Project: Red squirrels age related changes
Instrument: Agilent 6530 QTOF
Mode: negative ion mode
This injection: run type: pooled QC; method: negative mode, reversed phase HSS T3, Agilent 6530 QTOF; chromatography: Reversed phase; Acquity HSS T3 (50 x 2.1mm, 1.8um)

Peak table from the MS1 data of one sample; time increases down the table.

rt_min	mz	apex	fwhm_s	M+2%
12.40	509.239	5.5e3	6	-
12.41	341.124	1.5e3	9	-
12.45	155.071	3.7e3	6	-
12.45	336.148	3.0e3	8	-
12.45	413.179	1.5e3	6	-
12.45	171.103	1.7e3	5	-
12.46	527.250	7.8e3	6	-
12.46	529.264	2.1e3	6	-
12.46	445.193	1.5e3	11	-
12.52	513.270	2.4e3	5	-
12.56	241.108	1.6e3	7	-
12.58	417.196	3.5e3	8	-
12.58	179.056	1.3e3	14	-
12.60	219.849	1.2e3	6	-
12.60	427.162	2.1e3	5	-
12.63	413.143	4.2e3	5	-
12.63	403.115	1.9e3	6	-
12.64	509.238	2.8e3	7	-
12.64	523.218	2.0e3	6	-
12.64	171.102	1.5e3	6	-
12.66	513.268	1.7e3	6	-
12.69	541.264	3.8e3	5	12
12.70	201.113	1.6e3	12	-
12.70	221.946	1.9e3	91	-
12.71	511.254	7.7e3	5	-
12.72	525.235	2.8e3	8	-
12.77	527.250	3.7e3	6	-
12.77	329.104	2.2e3	7	-
12.77	373.151	1.8e3	5	-
12.79	359.171	2.6e3	6	-
12.80	413.173	2.6e3	5	-
12.81	423.202	3.3e3	4	-
12.81	190.928	1.9e3	113	-
12.85	265.851	1.7e3	85	-
12.85	130.950	1.4e3	19	-
12.85	511.255	8.2e3	5	8
12.85	179.054	1.4e3	5	-
12.91	134.866	2.1e3	46	-
12.92	359.172	1.5e3	5	-
12.93	509.239	7.1e3	5	-
